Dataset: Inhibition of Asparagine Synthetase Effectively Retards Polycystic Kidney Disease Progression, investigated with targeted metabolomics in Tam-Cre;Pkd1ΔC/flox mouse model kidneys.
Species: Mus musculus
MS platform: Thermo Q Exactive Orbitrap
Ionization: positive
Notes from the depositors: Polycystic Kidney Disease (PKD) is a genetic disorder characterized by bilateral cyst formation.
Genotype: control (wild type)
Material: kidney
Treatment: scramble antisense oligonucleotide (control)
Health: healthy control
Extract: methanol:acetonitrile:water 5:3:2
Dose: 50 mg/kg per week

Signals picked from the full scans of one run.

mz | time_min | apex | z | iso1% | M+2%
107.061 | 3.66 | 3.3e5 | - | - | -
100.063 | 3.66 | 2.5e5 | - | - | -
109.076 | 3.66 | 2.4e5 | - | - | -
96.056 | 3.66 | 2.3e5 | - | - | -
138.066 | 3.66 | 2.0e5 | - | - | -
84.056 | 3.66 | 1.0e5 | - | - | -
101.035 | 3.67 | 6.4e5 | - | - | -
95.061 | 3.67 | 6.2e5 | - | - | -
125.071 | 3.67 | 2.6e5 | - | - | -
100.040 | 3.67 | 2.1e5 | - | - | -
121.064 | 3.67 | 1.7e5 | - | - | -
72.044 | 3.67 | 1.3e5 | - | - | -
68.049 | 3.67 | 8.7e4 | - | - | -
134.071 | 3.67 | 8.7e4 | - | - | -
358.277 | 3.68 | 1.0e5 | - | - | -
144.982 | 3.69 | 1.1e6 | - | - | -
866.599 | 3.70 | 9.1e4 | - | - | -
123.079 | 3.70 | 1.8e6 | 1 | 6 | -
167.093 | 3.70 | 3.2e5 | - | - | -
82.053 | 3.70 | 2.7e5 | - | - | -
108.068 | 3.70 | 2.5e5 | - | - | -
82.048 | 3.70 | 2.1e5 | - | - | -
121.064 | 3.70 | 1.9e5 | - | - | -
100.063 | 3.70 | 1.8e5 | - | - | -
100.059 | 3.70 | 1.7e5 | - | - | -
174.090 | 3.70 | 1.6e5 | - | - | -
110.020 | 3.72 | 1.5e6 | - | - | -
429.240 | 3.72 | 8.4e4 | - | - | -
123.079 | 3.73 | 9.7e5 | - | - | -
86.097 | 3.73 | 8.0e4 | - | - | -
128.118 | 3.73 | 1.3e6 | - | - | -
149.023 | 3.73 | 8.9e4 | - | - | -
391.284 | 3.74 | 1.4e6 | 1 | 27 | 2
413.266 | 3.74 | 5.6e5 | 1 | 27 | -
822.571 | 3.74 | 1.4e5 | - | - | -
110.522 | 3.74 | 1.4e5 | - | - | -
371.316 | 3.75 | 1.5e5 | 1 | 30 | -
394.301 | 3.75 | 1.0e5 | - | - | -
299.110 | 3.76 | 1.1e5 | - | - | -
101.071 | 3.77 | 1.1e6 | - | - | -
393.298 | 3.77 | 3.4e5 | - | - | -
426.218 | 3.77 | 1.5e5 | - | - | -
243.942 | 3.77 | 1.5e5 | - | - | -
107.967 | 3.77 | 1.4e5 | - | - | -
684.203 | 3.77 | 1.2e5 | - | - | -
87.055 | 3.77 | 9.5e4 | - | - | -
89.843 | 3.77 | 7.8e4 | - | - | -
768.554 | 3.77 | 1.5e6 | 1 | 54 | 15
89.619 | 3.77 | 5.7e5 | - | - | -
793.561 | 3.77 | 4.9e5 | 2 | 83 | -
752.560 | 3.77 | 3.5e5 | 1 | 53 | 22
807.069 | 3.77 | 3.3e5 | 1 | 75 | -
806.061 | 3.77 | 3.1e5 | - | - | -
790.537 | 3.77 | 3.0e5 | 1 | 45 | -
796.583 | 3.77 | 2.7e5 | 1 | 42 | -
805.053 | 3.77 | 2.5e5 | - | - | -
566.322 | 3.77 | 2.4e5 | 1 | 25 | -
84.510 | 3.77 | 2.4e5 | - | - | -
848.537 | 3.77 | 2.2e5 | 1 | 56 | -
854.568 | 3.77 | 2.2e5 | 1 | 35 | -
783.070 | 3.77 | 2.2e5 | 1 | 59 | -
776.560 | 3.77 | 2.1e5 | 1 | 74 | -
294.939 | 3.77 | 2.1e5 | - | - | -
744.556 | 3.77 | 2.0e5 | 1 | 56 | -
754.536 | 3.77 | 1.8e5 | 1 | 49 | -
831.069 | 3.77 | 1.7e5 | - | - | -
832.077 | 3.77 | 1.5e5 | 1 | 65 | -
480.309 | 3.77 | 1.4e5 | - | - | -
811.071 | 3.77 | 1.4e5 | 1 | 62 | -
217.105 | 3.77 | 1.4e5 | - | - | -
810.063 | 3.77 | 1.4e5 | - | - | -
772.585 | 3.77 | 1.1e5 | - | - | -
747.534 | 3.77 | 1.0e5 | - | - | -
876.571 | 3.77 | 9.4e4 | - | - | -
494.324 | 3.77 | 9.3e4 | - | - | -
821.562 | 3.77 | 8.9e4 | 2 | 159 | -
815.700 | 3.77 | 8.8e4 | - | - | -
823.071 | 3.77 | 8.6e4 | - | - | -
822.598 | 3.77 | 8.3e4 | - | - | -
780.552 | 3.78 | 2.5e6 | 1 | 53 | -
568.340 | 3.78 | 2.5e6 | 1 | 26 | -
834.601 | 3.78 | 2.4e6 | 1 | 52 | 26
832.584 | 3.78 | 2.2e6 | 1 | 53 | -
756.553 | 3.78 | 1.8e6 | 1 | 44 | -
818.606 | 3.78 | 1.4e6 | 1 | 46 | 27
226.951 | 3.78 | 1.3e6 | - | - | -
701.559 | 3.78 | 1.1e6 | 1 | 34 | -
768.590 | 3.78 | 1.0e6 | 1 | 50 | -
590.322 | 3.78 | 8.2e5 | 1 | 33 | -
725.557 | 3.78 | 8.0e5 | 1 | 45 | -
764.559 | 3.78 | 7.9e5 | 1 | 53 | -
766.575 | 3.78 | 7.7e5 | 1 | 56 | -
90.977 | 3.78 | 7.6e5 | - | - | -
732.554 | 3.78 | 7.5e5 | 1 | 51 | -
816.590 | 3.78 | 7.2e5 | 1 | 62 | -
790.574 | 3.78 | 6.9e5 | 1 | 51 | -
86.953 | 3.78 | 6.7e5 | - | - | -
544.340 | 3.78 | 6.6e5 | 1 | 35 | -
856.583 | 3.78 | 5.8e5 | 1 | 52 | -
572.335 | 3.78 | 5.1e5 | 1 | 30 | -
88.066 | 3.78 | 4.9e5 | - | - | -
158.964 | 3.78 | 4.6e5 | - | - | -
69.045 | 3.78 | 4.5e5 | - | - | -
872.538 | 3.78 | 4.3e5 | 1 | 41 | 25
84.286 | 3.78 | 4.3e5 | - | - | -
224.988 | 3.78 | 4.1e5 | - | - | -
744.591 | 3.78 | 3.9e5 | - | - | -
896.539 | 3.78 | 3.7e5 | 1 | 44 | 30
88.112 | 3.78 | 3.7e5 | - | - | -
723.542 | 3.78 | 3.4e5 | 1 | 40 | -
840.588 | 3.78 | 3.0e5 | 1 | 50 | -
819.069 | 3.78 | 3.0e5 | 2 | 94 | -
87.064 | 3.78 | 2.8e5 | - | - | -
89.731 | 3.78 | 2.6e5 | - | - | -
782.062 | 3.78 | 2.5e5 | - | - | -
850.555 | 3.78 | 2.5e5 | 1 | 49 | 25
81.619 | 3.78 | 2.5e5 | - | - | -
362.926 | 3.78 | 2.4e5 | - | - | -
88.178 | 3.78 | 2.2e5 | - | - | -
824.538 | 3.78 | 2.1e5 | - | - | -
900.571 | 3.78 | 2.0e5 | 1 | 34 | -
800.617 | 3.78 | 2.0e5 | - | - | -
216.923 | 3.78 | 1.9e5 | - | - | -
770.063 | 3.78 | 1.8e5 | 2 | 125 | -
798.064 | 3.78 | 1.8e5 | 2 | 101 | -
882.560 | 3.78 | 1.8e5 | 1 | 49 | -
796.526 | 3.78 | 1.7e5 | - | - | -
781.053 | 3.78 | 1.7e5 | - | - | -
778.575 | 3.78 | 1.7e5 | 1 | 36 | -
823.577 | 3.78 | 1.6e5 | 2 | 71 | -
788.559 | 3.78 | 1.6e5 | - | - | -
84.398 | 3.78 | 1.6e5 | - | - | -
816.551 | 3.78 | 1.5e5 | 2 | 101 | -
345.897 | 3.78 | 1.5e5 | - | - | -
352.291 | 3.78 | 1.4e5 | - | - | -
87.401 | 3.78 | 1.4e5 | - | - | -
838.573 | 3.78 | 1.3e5 | 1 | 56 | -
750.544 | 3.78 | 1.3e5 | - | - | -
731.607 | 3.78 | 1.3e5 | - | - | -
718.575 | 3.78 | 1.2e5 | - | - | -
454.293 | 3.78 | 1.1e5 | - | - | -
797.562 | 3.78 | 1.1e5 | - | - | -
92.062 | 3.78 | 1.1e5 | - | - | -
84.622 | 3.78 | 1.1e5 | - | - | -
92.734 | 3.78 | 1.0e5 | - | - | -
86.729 | 3.78 | 1.0e5 | - | - | -
532.338 | 3.78 | 9.8e4 | - | - | -
813.684 | 3.78 | 9.5e4 | - | - | -
778.536 | 3.78 | 9.1e4 | - | - | -
754.061 | 3.78 | 8.7e4 | 2 | 92 | -
811.669 | 3.78 | 8.6e4 | - | - | -
81.731 | 3.78 | 8.3e4 | - | - | -
812.556 | 3.78 | 8.3e4 | - | - | -
102.128 | 3.78 | 1.7e6 | - | - | -
112.018 | 3.78 | 9.9e5 | - | - | -
222.112 | 3.78 | 3.8e5 | - | - | -
820.526 | 3.78 | 3.1e5 | - | - | -
289.177 | 3.78 | 2.9e5 | - | - | -
844.526 | 3.78 | 2.9e5 | 1 | 46 | -
222.954 | 3.78 | 2.7e5 | - | - | -
330.204 | 3.78 | 2.6e5 | - | - | -
194.118 | 3.78 | 2.4e5 | - | - | -
706.538 | 3.78 | 1.7e5 | 1 | 47 | -
115.123 | 3.78 | 1.6e5 | - | - | -
206.140 | 3.78 | 1.5e5 | - | - | -
122.097 | 3.78 | 1.2e5 | - | - | -
158.154 | 3.78 | 1.2e5 | - | - | -
241.204 | 3.79 | 2.1e6 | - | - | -
200.972 | 3.79 | 9.6e5 | - | - | -
156.990 | 3.79 | 4.6e5 | - | - | -
354.932 | 3.79 | 4.1e5 | - | - | -
221.994 | 3.79 | 3.4e5 | - | - | -
510.355 | 3.79 | 3.3e5 | 1 | 27 | -
121.966 | 3.79 | 3.1e5 | - | - | -
230.140 | 3.79 | 1.1e6 | - | - | -
311.633 | 3.79 | 9.3e5 | - | - | -
370.246 | 3.79 | 4.1e5 | - | - | -
112.518 | 3.79 | 2.3e6 | - | - | -
132.035 | 3.79 | 1.6e6 | - | - | -
228.007 | 3.79 | 1.1e6 | - | - | -
407.824 | 3.79 | 1.1e6 | - | - | -
131.035 | 3.79 | 9.4e5 | - | - | -
496.723 | 3.79 | 8.8e5 | 2 | 88 | -
117.960 | 3.79 | 8.5e5 | - | - | -
91.009 | 3.79 | 8.0e5 | - | - | -
101.012 | 3.79 | 7.2e5 | - | - | -
139.041 | 3.79 | 7.1e5 | - | - | -
187.981 | 3.79 | 7.0e5 | - | - | -
246.862 | 3.79 | 6.7e5 | - | - | -
112.517 | 3.79 | 6.5e5 | - | - | -
169.977 | 3.79 | 6.2e5 | - | - | -
73.532 | 3.79 | 5.6e5 | - | - | -
69.994 | 3.79 | 4.8e5 | - | - | -
291.890 | 3.79 | 4.5e5 | - | - | -
118.028 | 3.79 | 4.3e5 | - | - | -
331.914 | 3.79 | 4.1e5 | - | - | -
425.261 | 3.79 | 4.0e5 | - | - | -
309.895 | 3.79 | 3.8e5 | - | - | -
155.987 | 3.79 | 3.6e5 | - | - | -
161.995 | 3.79 | 3.2e5 | - | - | -
92.006 | 3.79 | 3.2e5 | - | - | -
506.361 | 3.79 | 3.0e5 | - | - | -
208.015 | 3.79 | 2.9e5 | - | - | -
130.035 | 3.79 | 2.8e5 | - | - | -
147.971 | 3.79 | 2.6e5 | - | - | -
168.976 | 3.79 | 1.8e5 | - | - | -
183.986 | 3.80 | 2.5e6 | 2 | 29 | -
285.893 | 3.80 | 2.3e6 | - | - | -
115.964 | 3.80 | 2.3e6 | - | - | -
326.920 | 3.80 | 2.1e6 | - | - | -
226.012 | 3.80 | 2.1e6 | - | - | -
100.014 | 3.80 | 1.8e6 | - | - | -
142.991 | 3.80 | 1.8e6 | - | - | -
184.001 | 3.80 | 1.7e6 | - | - | -
158.986 | 3.80 | 1.7e6 | - | - | -
332.911 | 3.80 | 1.5e6 | - | - | -
400.764 | 3.80 | 1.5e6 | 2 | 56 | -
408.258 | 3.80 | 1.5e6 | 2 | 32 | -
291.885 | 3.80 | 1.5e6 | - | - | -
224.012 | 3.80 | 1.5e6 | - | - | -
478.329 | 3.80 | 1.4e6 | - | - | -
101.509 | 3.80 | 1.4e6 | - | - | -
200.000 | 3.80 | 1.4e6 | - | - | -
119.528 | 3.80 | 1.3e6 | - | - | -
378.744 | 3.80 | 1.1e6 | 2 | 48 | -
307.900 | 3.80 | 1.1e6 | - | - | -
145.954 | 3.80 | 1.1e6 | - | - | -
185.983 | 3.80 | 1.1e6 | - | - | -
491.713 | 3.80 | 1.0e6 | 2 | 75 | -
167.986 | 3.80 | 1.0e6 | - | - | -
137.988 | 3.80 | 1.0e6 | - | - | -
286.892 | 3.80 | 1.0e6 | - | - | -
503.713 | 3.80 | 9.3e5 | 2 | 79 | -
175.492 | 3.80 | 9.2e5 | - | - | -
133.033 | 3.80 | 9.1e5 | - | - | -
327.918 | 3.80 | 8.8e5 | - | - | -
142.959 | 3.80 | 8.8e5 | - | - | -
143.981 | 3.80 | 8.4e5 | - | - | -
432.258 | 3.80 | 8.4e5 | - | - | -
157.974 | 3.80 | 8.2e5 | - | - | -
100.011 | 3.80 | 7.9e5 | - | - | -
151.035 | 3.80 | 7.9e5 | - | - | -
119.029 | 3.80 | 7.8e5 | - | - | -
113.528 | 3.80 | 7.8e5 | - | - | -
359.819 | 3.80 | 7.7e5 | - | - | -
479.713 | 3.80 | 7.5e5 | 2 | 59 | -
108.518 | 3.80 | 7.4e5 | - | - | -
163.965 | 3.80 | 7.4e5 | - | - | -
113.518 | 3.80 | 7.1e5 | - | - | -
185.997 | 3.80 | 7.0e5 | - | - | -
92.504 | 3.80 | 6.9e5 | - | - | -
449.726 | 3.80 | 6.7e5 | - | - | -
183.982 | 3.80 | 6.7e5 | - | - | -
417.750 | 3.80 | 6.6e5 | - | - | -
422.751 | 3.80 | 6.5e5 | - | - | -
190.978 | 3.80 | 6.4e5 | - | - | -
234.459 | 3.80 | 6.1e5 | - | - | -
488.226 | 3.80 | 6.1e5 | - | - | -
188.000 | 3.80 | 6.0e5 | - | - | -
433.819 | 3.80 | 5.9e5 | - | - | -
91.006 | 3.80 | 5.8e5 | - | - | -
303.904 | 3.80 | 5.6e5 | - | - | -
120.526 | 3.80 | 5.3e5 | - | - | -
334.911 | 3.80 | 4.9e5 | - | - | -
425.756 | 3.80 | 4.8e5 | 2 | 67 | -
366.798 | 3.80 | 4.7e5 | - | - | -
359.167 | 3.80 | 4.5e5 | - | - | -
430.251 | 3.80 | 4.5e5 | - | - | -
410.750 | 3.80 | 4.4e5 | 2 | 55 | -
332.916 | 3.80 | 4.4e5 | - | - | -
468.308 | 3.80 | 4.3e5 | - | - | -
121.023 | 3.80 | 4.1e5 | - | - | -
450.726 | 3.80 | 3.8e5 | - | - | -
197.001 | 3.80 | 3.8e5 | - | - | -
227.944 | 3.80 | 3.7e5 | - | - | -
122.964 | 3.80 | 3.6e5 | - | - | -
94.547 | 3.80 | 3.5e5 | - | - | -
566.382 | 3.80 | 3.5e5 | - | - | -
364.797 | 3.80 | 3.4e5 | - | - | -
145.981 | 3.80 | 3.3e5 | - | - | -
730.537 | 3.80 | 3.3e5 | - | - | -
160.970 | 3.80 | 3.2e5 | - | - | -
114.558 | 3.80 | 3.1e5 | - | - | -
157.988 | 3.80 | 2.8e5 | - | - | -
464.723 | 3.80 | 2.3e5 | - | - | -
345.930 | 3.80 | 2.3e5 | - | - | -
98.014 | 3.80 | 2.5e6 | - | - | -
420.764 | 3.80 | 1.9e6 | 2 | 52 | -
444.764 | 3.80 | 1.4e6 | 2 | 54 | -
109.524 | 3.80 | 1.4e6 | - | - | -
87.004 | 3.80 | 1.3e6 | - | - | -
155.991 | 3.80 | 1.3e6 | - | - | -
82.537 | 3.80 | 1.3e6 | - | - | -
167.013 | 3.80 | 1.2e6 | - | - | -
200.996 | 3.80 | 1.1e6 | - | - | -
436.766 | 3.80 | 1.0e6 | 2 | 55 | -
140.962 | 3.80 | 9.7e5 | - | - | -
133.530 | 3.80 | 9.4e5 | - | - | -
117.028 | 3.80 | 9.2e5 | - | - | -
196.017 | 3.80 | 8.6e5 | - | - | -
422.761 | 3.80 | 7.7e5 | 2 | 40 | -
149.988 | 3.80 | 7.4e5 | - | - | -
153.993 | 3.80 | 6.5e5 | - | - | -
393.740 | 3.80 | 6.2e5 | - | - | -
100.932 | 3.80 | 5.3e5 | - | - | -
131.022 | 3.80 | 5.2e5 | - | - | -
96.961 | 3.80 | 4.9e5 | - | - | -
489.227 | 3.80 | 4.8e5 | - | - | -
428.269 | 3.80 | 4.7e5 | - | - | -
429.213 | 3.80 | 4.5e5 | - | - | -
267.125 | 3.80 | 4.4e5 | - | - | -
505.729 | 3.80 | 4.1e5 | - | - | -
125.972 | 3.80 | 4.0e5 | - | - | -
92.006 | 3.80 | 4.0e5 | - | - | -
271.895 | 3.80 | 4.0e5 | - | - | -
84.081 | 3.80 | 3.9e5 | - | - | -
405.740 | 3.80 | 3.9e5 | - | - | -
169.006 | 3.80 | 3.8e5 | - | - | -
132.032 | 3.80 | 3.6e5 | - | - | -
133.031 | 3.80 | 3.5e5 | - | - | -
134.530 | 3.80 | 3.4e5 | - | - | -
705.581 | 3.80 | 3.1e5 | - | - | -
798.536 | 3.80 | 2.6e5 | - | - | -
131.033 | 3.80 | 2.6e5 | - | - | -
524.371 | 3.80 | 2.0e5 | - | - | -
411.758 | 3.81 | 1.1e6 | 2 | 53 | -
97.969 | 3.81 | 8.3e5 | - | - | -
343.787 | 3.81 | 8.3e5 | - | - | -
271.916 | 3.81 | 7.3e5 | - | - | -
120.026 | 3.81 | 7.2e5 | - | - | -
443.756 | 3.81 | 7.1e5 | 2 | 38 | -
435.758 | 3.81 | 5.9e5 | 2 | 59 | -
313.929 | 3.81 | 5.8e5 | - | - | -
102.536 | 3.81 | 5.7e5 | - | - | -
196.994 | 3.81 | 5.1e5 | - | - | -
428.205 | 3.81 | 4.9e5 | - | - | -
405.750 | 3.81 | 4.5e5 | 2 | 75 | -
403.743 | 3.81 | 4.2e5 | - | - | -
94.546 | 3.81 | 4.1e5 | - | - | -
131.023 | 3.81 | 4.1e5 | - | - | -
177.981 | 3.81 | 4.0e5 | - | - | -
101.010 | 3.81 | 3.9e5 | - | - | -
107.518 | 3.81 | 3.6e5 | - | - | -
438.298 | 3.81 | 3.5e5 | - | - | -
415.772 | 3.81 | 3.0e5 | - | - | -
290.913 | 3.81 | 2.9e5 | - | - | -
415.743 | 3.81 | 2.2e5 | - | - | -
90.007 | 3.81 | 2.5e6 | - | - | -
378.243 | 3.81 | 2.1e6 | 1 | 26 | -
89.008 | 3.81 | 1.9e6 | - | - | -
431.756 | 3.81 | 1.7e6 | - | - | -
125.986 | 3.81 | 1.0e6 | - | - | -
108.023 | 3.81 | 8.7e5 | - | - | -
213.946 | 3.81 | 7.8e5 | - | - | -
129.536 | 3.81 | 7.6e5 | - | - | -
409.743 | 3.81 | 7.3e5 | 2 | 51 | -
342.278 | 3.81 | 6.7e5 | - | - | -
78.999 | 3.81 | 4.7e5 | - | - | -
112.023 | 3.81 | 3.8e5 | - | - | -
352.291 | 3.81 | 3.6e5 | - | - | -
427.261 | 3.81 | 3.2e5 | - | - | -
157.006 | 3.81 | 2.3e5 | - | - | -
411.740 | 3.82 | 1.4e6 | 2 | 69 | -
125.530 | 3.82 | 1.2e6 | - | - | -
90.005 | 3.82 | 9.7e5 | - | - | -
420.258 | 3.82 | 7.6e5 | - | - | -
105.016 | 3.82 | 7.6e5 | - | - | -
161.494 | 3.82 | 5.9e5 | - | - | -
168.999 | 3.82 | 5.7e5 | - | - | -
96.515 | 3.82 | 5.3e5 | - | - | -
206.020 | 3.82 | 5.0e5 | - | - | -
401.762 | 3.82 | 4.3e5 | - | - | -
419.749 | 3.82 | 4.0e5 | - | - | -
398.766 | 3.82 | 4.0e5 | - | - | -
150.996 | 3.82 | 3.8e5 | - | - | -
95.044 | 3.82 | 3.5e5 | - | - | -
272.914 | 3.82 | 3.3e5 | - | - | -
133.975 | 3.82 | 2.8e5 | - | - | -
81.521 | 3.82 | 1.8e6 | - | - | -
149.988 | 3.82 | 1.7e6 | - | - | -
99.011 | 3.82 | 1.2e6 | - | - | -
122.547 | 3.82 | 1.0e6 | - | - | -
137.037 | 3.82 | 7.2e5 | - | - | -
429.750 | 3.82 | 5.9e5 | - | - | -
203.022 | 3.82 | 5.7e5 | - | - | -
301.631 | 3.82 | 4.3e5 | - | - | -
329.919 | 3.82 | 4.2e5 | - | - | -
379.251 | 3.82 | 4.2e5 | - | - | -
296.146 | 3.82 | 3.2e5 | - | - | -
67.996 | 3.82 | 3.1e5 | - | - | -
353.162 | 3.82 | 2.9e5 | - | - | -
310.162 | 3.82 | 2.8e5 | - | - | -
493.729 | 3.82 | 2.4e5 | - | - | -
150.988 | 3.82 | 2.1e5 | - | - | -
349.595 | 3.83 | 8.0e5 | - | - | -
464.313 | 3.83 | 6.4e5 | - | - | -
286.635 | 3.83 | 4.4e5 | - | - | -
98.015 | 3.83 | 4.2e5 | - | - | -
298.636 | 3.83 | 4.0e5 | - | - | -
610.371 | 3.83 | 3.3e5 | - | - | -
